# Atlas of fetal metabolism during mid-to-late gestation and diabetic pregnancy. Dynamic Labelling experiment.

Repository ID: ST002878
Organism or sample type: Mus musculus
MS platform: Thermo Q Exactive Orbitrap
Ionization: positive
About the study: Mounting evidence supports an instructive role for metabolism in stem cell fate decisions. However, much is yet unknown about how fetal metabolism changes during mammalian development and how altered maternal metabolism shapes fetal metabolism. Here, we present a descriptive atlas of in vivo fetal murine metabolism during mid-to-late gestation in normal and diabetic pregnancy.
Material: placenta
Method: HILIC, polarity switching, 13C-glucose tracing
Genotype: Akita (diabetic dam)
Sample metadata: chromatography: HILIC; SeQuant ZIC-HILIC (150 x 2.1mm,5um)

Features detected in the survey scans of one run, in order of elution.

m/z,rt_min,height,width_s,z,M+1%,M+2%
256.0957,3.79,6.7e3,22,-,-,-
112.1248,3.79,5.9e3,48,-,-,-
536.1626,3.79,4.7e3,23,-,-,-
209.0681,3.85,8.6e4,13,-,-,-
115.0631,3.85,6.7e4,19,-,-,-
146.1171,3.85,6.7e4,25,-,-,-
104.0577,3.85,6.1e4,10,-,-,-
167.0829,3.85,4.9e4,13,-,-,-
107.0493,3.85,4.9e4,10,-,-,-
284.2935,3.85,4.8e4,16,-,-,-
121.0779,3.85,4.7e4,10,-,-,-
161.0916,3.85,4.2e4,16,-,-,-
110.0714,3.85,4.0e4,29,-,-,-
217.1175,3.85,3.6e4,26,-,-,-
222.1067,3.85,3.4e4,29,-,-,-
159.0647,3.85,3.4e4,32,-,-,-
417.1961,3.85,3.3e4,16,-,-,-
144.0803,3.85,3.1e4,19,-,-,-
218.1490,3.85,2.3e4,29,-,-,-
266.0156,3.85,2.2e4,10,-,-,-
110.0602,3.85,1.7e4,32,-,-,-
218.1468,3.85,1.7e4,29,-,-,-
156.0764,3.85,1.7e4,38,-,-,-
121.0646,3.85,1.5e4,10,-,-,-
325.1524,3.85,1.5e4,13,-,-,-
152.0563,3.85,1.5e4,22,-,-,-
188.0912,3.85,1.4e4,35,-,-,-
253.1283,3.85,1.3e4,10,-,-,-
215.1019,3.85,1.3e4,29,-,-,-
277.0937,3.85,1.2e4,58,-,-,-
167.0691,3.85,1.1e4,35,-,-,-
204.0276,3.85,8.2e3,13,-,-,-
180.0761,3.85,7.3e3,16,-,-,-
228.1223,3.85,7.2e3,88,-,-,-
332.3297,3.85,6.9e3,23,-,-,-
131.1064,3.85,6.6e3,84,-,-,-
187.0702,3.85,6.1e3,16,-,-,-
168.1015,3.85,5.6e3,64,-,-,-
369.0216,3.85,5.4e3,67,-,-,-
158.1240,3.90,8.2e4,23,-,-,-
